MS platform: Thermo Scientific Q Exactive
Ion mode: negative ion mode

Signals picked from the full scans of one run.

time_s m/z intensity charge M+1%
929 73.029 4.9e5 - -
929 105.989 4.4e5 - -
929 320.913 1.3e5 - -
930 222.916 2.7e5 - -
930 141.966 1.8e5 - -
930 156.997 1.4e5 - -
930 186.103 1.2e5 - -
930 304.856 1.2e5 - -
930 141.054 1.2e5 - -
930 83.025 6.2e5 - -
930 116.071 8.2e5 - -
930 223.123 2.4e5 - -
930 119.976 1.4e5 - -
930 239.039 1.9e5 - -
931 101.981 2.6e5 - -
931 118.041 2.9e5 - -
931 116.972 4.6e5 - -
932 196.994 7.6e5 - -
932 101.060 2.3e5 - -
932 278.000 1.7e5 - -
932 232.979 1.5e5 - -
932 82.003 1.4e5 - -
932 200.023 1.1e5 - -
932 236.952 6.6e5 - -
933 76.970 2.7e5 - -
933 115.920 1.3e5 - -
933 172.957 7.3e5 - -
933 156.997 2.1e5 - -
933 237.952 1.1e5 - -
933 154.947 4.1e5 - -
934 73.029 4.7e5 - -
934 114.934 2.5e5 - -
934 95.980 1.4e5 - -
934 195.905 1.4e5 - -
934 96.976 2.8e5 - -
934 235.953 1.8e5 - -
934 283.264 1.6e5 - -
935 194.905 7.7e5 - -
935 527.969 2.6e5 - -
935 82.003 1.1e5 - -
935 89.024 3.7e5 - -
935 99.926 2.2e5 - -
935 158.939 6.4e5 - -
935 176.983 5.2e5 - -
935 117.928 4.4e5 - -
935 168.043 3.2e5 - -
935 118.926 1.1e5 - -
936 85.999 4.4e5 - -
936 425.080 1.1e5 - -
936 73.029 4.8e5 - -
936 305.068 3.3e5 - -
936 129.092 1.6e5 - -
937 97.000 2.7e5 - -
937 76.970 1.9e5 - -
937 116.071 8.5e5 - -
937 255.233 3.9e5 - -
937 92.975 1.9e5 - -
937 228.118 1.2e5 - -
937 141.068 7.0e5 - -
937 96.939 2.6e5 - -
938 73.029 4.4e5 - -
938 143.107 3.1e5 - -
939 356.103 1.1e5 - -
940 116.972 3.3e5 - -
940 97.000 2.8e5 - -
941 131.090 1.1e5 - -
941 141.072 5.8e5 - -
941 73.029 5.0e5 - -
944 138.020 4.8e5 - -
944 76.970 1.9e5 - -
944 98.024 2.6e5 - -
945 73.029 4.8e5 1 5
946 85.999 4.1e5 - -
946 96.940 2.6e5 - -
949 242.080 5.2e5 - -
949 426.022 2.4e5 - -
949 251.097 1.3e5 - -
949 141.068 3.4e5 - -
950 85.999 3.9e5 - -
950 97.000 3.1e5 - -
950 78.981 1.1e5 - -
951 105.989 7.3e5 - -
951 96.938 3.0e5 - -
951 78.936 1.1e5 - -
952 98.024 2.6e5 - -
952 264.100 1.7e5 - -
953 97.000 3.0e5 - -
953 293.176 6.6e5 1 20
953 78.981 1.1e5 - -
954 233.086 1.3e5 - -
954 117.019 1.3e5 - -
956 85.999 3.4e5 - -
956 96.938 2.4e5 - -
957 115.076 2.0e5 - -
957 96.976 1.7e5 - -
958 155.065 1.5e5 1 19
959 306.076 4.5e5 - -
959 85.999 2.8e5 - -
959 98.024 2.7e5 - -
960 96.999 2.9e5 - -
960 78.936 1.1e5 - -
961 611.144 4.6e5 - -
961 115.076 1.9e5 - -
961 96.939 3.1e5 - -
962 612.147 1.2e5 - -
963 97.000 3.0e5 - -
963 156.997 1.3e5 - -
966 141.069 7.7e5 - -
967 96.939 3.4e5 - -
967 78.936 1.2e5 - -
968 141.069 8.0e5 - -
968 78.981 1.1e5 - -
969 96.939 3.4e5 - -
969 97.001 3.1e5 - -
969 78.937 1.2e5 - -
969 78.982 1.1e5 - -
970 140.962 7.4e5 1 4
970 85.999 2.9e5 - -
970 141.069 7.1e5 - -
970 96.938 3.2e5 - -
970 101.061 1.8e5 - -
971 98.024 2.7e5 - -
971 136.891 1.1e5 - -
972 505.987 8.1e5 - -
972 141.070 7.2e5 1 5
972 134.894 3.5e5 - -
972 78.981 1.3e5 - -
973 97.000 3.8e5 - -
973 92.975 2.5e5 - -
973 78.937 1.4e5 - -
973 203.023 2.2e5 - -
973 278.000 1.8e5 - -
975 98.024 2.8e5 - -
976 134.894 2.8e5 - -
976 78.936 1.4e5 - -
977 96.938 3.1e5 - -
977 141.070 6.6e5 - -
977 97.000 4.5e5 - -
977 134.017 2.1e5 - -
977 78.981 1.6e5 - -
977 217.003 1.2e5 - -
977 191.103 1.2e5 - -
978 97.000 4.2e5 - -
978 115.003 2.5e5 - -
978 195.051 1.9e5 - -
979 140.963 5.9e5 - -
980 87.009 1.9e5 - -
981 78.936 1.6e5 - -
981 85.999 2.7e5 - -
981 101.024 2.5e5 - -
982 191.106 1.6e5 - -
982 78.982 1.3e5 - -
982 78.936 1.6e5 - -
983 166.014 1.2e5 - -
983 521.982 1.2e5 - -
984 456.846 1.1e5 - -
984 140.963 5.0e5 - -
985 141.069 4.8e5 1 5
985 97.000 4.6e5 - -
985 98.974 2.7e5 - -
985 96.939 1.6e5 - -
986 141.070 4.6e5 1 5
986 97.000 4.5e5 - -
986 140.965 3.4e5 - -
986 87.009 2.3e5 - -
986 190.937 2.0e5 - -
988 96.938 4.7e5 - -
988 190.934 2.9e5 1 8
988 198.917 2.4e5 - -
988 141.072 2.0e5 - -
988 97.001 2.0e5 - -
988 191.107 1.2e5 - -
988 193.023 3.3e5 - -
989 216.928 8.6e5 - -
989 336.887 2.4e5 - -
989 129.019 1.8e5 - -
990 87.009 2.5e5 - -
990 147.030 1.7e5 - -
991 173.009 2.3e5 - -
991 97.000 4.5e5 - -
992 112.012 1.2e5 - -
992 314.905 2.9e5 - -
992 85.029 1.5e5 - -
992 292.923 1.4e5 - -
992 96.939 4.4e5 - -
992 140.964 4.0e5 - -
992 78.937 1.5e5 - -
993 176.936 6.3e5 - -
993 196.894 1.5e5 - -
993 159.965 1.2e5 - -
993 97.000 4.3e5 - -
993 78.981 1.5e5 - -
994 134.894 2.6e5 - -
995 434.864 1.2e5 - -
996 96.999 4.0e5 - -
996 412.882 1.2e5 - -
996 191.103 2.8e5 - -
996 190.933 2.5e5 - -
996 78.981 1.4e5 - -
997 191.105 2.5e5 - -
